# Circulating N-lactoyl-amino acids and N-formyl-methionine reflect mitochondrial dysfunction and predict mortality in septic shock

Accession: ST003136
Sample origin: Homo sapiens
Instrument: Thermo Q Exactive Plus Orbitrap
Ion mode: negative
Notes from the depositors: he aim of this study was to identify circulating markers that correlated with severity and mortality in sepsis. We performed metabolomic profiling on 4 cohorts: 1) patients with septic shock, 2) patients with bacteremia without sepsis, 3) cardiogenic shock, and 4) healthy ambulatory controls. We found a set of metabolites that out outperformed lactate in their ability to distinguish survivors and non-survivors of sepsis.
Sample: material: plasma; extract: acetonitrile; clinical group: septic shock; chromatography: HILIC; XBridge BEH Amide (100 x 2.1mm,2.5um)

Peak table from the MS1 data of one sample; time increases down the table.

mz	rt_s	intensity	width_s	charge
82.954	271	7.2e5	11	-
102.056	271	6.5e5	6	-
93.046	271	4.2e5	6	-
100.077	271	4.2e5	5	-
133.051	271	4.1e5	6	-
282.005	271	3.7e5	6	-
116.929	271	3.5e5	10	-
211.082	271	3.0e5	7	-
220.083	271	3.0e5	8	-
84.951	271	2.7e5	10	-
126.056	271	2.6e5	6	-
181.009	271	2.2e5	11	-
304.044	271	1.5e5	7	-
204.088	271	1.4e5	5	-
310.119	271	1.4e5	6	-
249.079	271	1.3e5	6	-
280.104	271	1.3e5	7	-
233.057	271	1.2e5	10	-
365.156	271	1.2e5	7	-
180.043	271	1.1e5	5	-
127.001	271	1.1e5	21	-
380.137	271	9.5e4	5	-
148.041	271	9.0e4	14	-
252.089	271	8.6e4	6	-
309.100	271	6.7e4	10	-
118.969	271	6.5e4	8	-
165.077	271	5.6e4	10	-
337.125	272	6.0e5	5	-
311.116	272	5.0e5	6	-
363.141	272	3.6e5	5	-
222.135	272	3.1e5	10	-
138.017	272	2.4e5	5	-
134.895	272	2.1e5	14	-
230.047	272	2.0e5	6	-
176.056	272	1.3e5	5	-
215.129	272	9.0e4	7	-
193.035	272	8.5e4	7	-
100.986	272	6.4e4	14	-
229.083	272	4.9e4	7	-
191.093	272	4.5e4	8	-
141.011	272	4.4e4	24	-
369.134	273	9.9e5	6	1
132.030	273	7.0e5	5	-
365.120	273	6.2e5	4	-
279.089	273	5.8e5	6	-
146.046	273	5.1e5	6	-
150.039	273	4.7e5	8	-
258.075	273	4.2e5	7	-
340.125	273	3.7e5	8	1
300.112	273	3.2e5	7	-
120.996	273	2.6e5	6	-
239.093	273	2.3e5	5	-
188.036	273	1.4e5	6	-
342.086	273	1.4e5	4	-
260.072	273	1.3e5	6	-
235.063	273	1.1e5	5	-
203.037	273	1.0e5	5	-
278.093	273	1.0e5	10	-
296.099	273	1.0e5	8	-
237.077	273	7.9e4	11	-
98.949	273	7.9e4	15	-
320.092	273	6.8e4	8	-
281.126	273	4.4e4	6	-
170.057	273	4.2e4	10	-
149.040	273	3.3e4	14	-
102.020	274	7.6e5	7	-
362.084	274	3.8e5	10	1
82.030	274	3.6e5	7	-
372.097	274	1.9e5	4	-
145.025	274	1.7e5	4	-
371.149	274	1.5e5	5	-
327.066	274	1.1e5	6	-
309.113	274	9.6e4	10	-
318.997	274	6.4e4	7	-
451.988	274	6.0e4	10	-
200.056	274	5.5e4	10	-
173.026	274	4.4e4	5	-
222.098	276	3.4e5	8	-
132.996	276	1.4e5	6	-
223.009	276	1.4e5	6	-
255.035	276	1.2e5	11	-
483.151	276	1.1e5	11	-
432.002	276	8.7e4	7	-
235.046	276	8.6e4	5	-
225.088	276	7.9e4	13	-
193.023	276	6.8e4	5	-
276.091	276	6.5e4	20	-
323.110	276	5.8e4	5	-
267.091	276	3.4e4	8	-
191.056	276	3.4e4	13	-
412.039	277	1.0e6	7	1
100.041	277	7.9e5	5	-
437.034	277	7.7e5	6	1
128.035	277	7.0e5	5	-
410.060	277	5.1e5	6	1
127.051	277	4.9e5	5	-
212.002	277	4.4e5	6	-
316.051	277	4.2e5	6	1
319.020	277	4.2e5	6	-
368.049	277	3.8e5	7	1
